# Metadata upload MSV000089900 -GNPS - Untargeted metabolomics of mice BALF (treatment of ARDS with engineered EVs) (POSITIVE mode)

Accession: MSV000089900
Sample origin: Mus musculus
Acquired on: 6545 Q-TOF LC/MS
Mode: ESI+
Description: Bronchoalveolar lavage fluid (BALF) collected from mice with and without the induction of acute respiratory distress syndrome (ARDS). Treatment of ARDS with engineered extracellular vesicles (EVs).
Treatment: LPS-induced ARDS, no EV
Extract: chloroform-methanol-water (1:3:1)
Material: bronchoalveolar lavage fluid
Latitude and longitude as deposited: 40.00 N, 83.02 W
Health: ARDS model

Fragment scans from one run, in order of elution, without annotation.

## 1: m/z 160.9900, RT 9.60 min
strong (>30%): 160.990 117.000
medium (5-30%): 142.984 129.010 128.934 125.021 119.951 114.971 112.989 110.990 108.933 104.992 102.996 101.015 97.026 97.006 86.955 85.013 84.078 68.983 57.017 56.964

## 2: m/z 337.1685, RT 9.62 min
strong (>30%): 337.168
medium (5-30%): 329.189
weak (<5%): 305.811 103.073

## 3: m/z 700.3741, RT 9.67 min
strong (>30%): 700.375
medium (5-30%): 698.784 698.721 698.237 698.043 697.080 696.084 693.722 693.397 692.446 692.184 690.108 682.970 653.895 521.987
weak (<5%): 698.325 694.321 688.392 657.343 629.494 612.974 595.337

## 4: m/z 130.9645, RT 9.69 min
strong (>30%): 130.964 84.960
medium (5-30%): 114.975 114.955 98.984 86.973 70.986
weak (<5%): 100.948 85.027 85.007 84.999 81.065

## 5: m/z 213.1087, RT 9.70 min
strong (>30%): 213.107 84.958
medium (5-30%): 199.180 195.083 181.118 180.969 176.937 154.970 153.124 153.022 136.932 134.942 125.061 122.071 83.047
weak (<5%): 195.132 177.086 138.876 125.080

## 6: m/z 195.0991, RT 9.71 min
strong (>30%): 166.929 84.960
medium (5-30%): 195.095 190.977 177.087 177.028 162.996 148.957 147.021 132.974 55.052
weak (<5%): 167.000 123.126 85.007

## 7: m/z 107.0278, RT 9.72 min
strong (>30%): 107.027
medium (5-30%): 77.015 74.930
weak (<5%): 89.050 77.054 75.001

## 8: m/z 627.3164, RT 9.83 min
strong (>30%): 627.316
medium (5-30%): 625.794 625.476 625.360 625.204 625.092 624.480 622.568 622.246
weak (<5%): 624.781 624.336 623.541 623.360 622.489 620.078 617.209 617.025 616.285 613.653 613.225 602.423 597.495

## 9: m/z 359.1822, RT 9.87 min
strong (>30%): 359.181
medium (5-30%): 351.196
weak (<5%): 351.703 327.121 201.088

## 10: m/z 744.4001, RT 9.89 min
strong (>30%): 744.399
medium (5-30%): 742.623 742.202 740.411 739.340 739.236 738.598
weak (<5%): 741.989 741.893 740.827 740.744 739.826 739.459 738.720 738.472 735.472 723.317 712.326 613.018 533.791 209.116 155.102

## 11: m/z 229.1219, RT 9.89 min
strong (>30%): 229.118 134.898 129.032 128.059 97.049 84.960
medium (5-30%): 210.902 180.992 159.037 151.087 110.974 103.010
weak (<5%): 210.926 139.855 128.118 128.098 97.071 85.001

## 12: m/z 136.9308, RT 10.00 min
strong (>30%): 136.930
medium (5-30%): 108.924 108.909 106.972 101.005 90.949
weak (<5%): 119.993 119.921 119.007 118.937 108.983 104.927
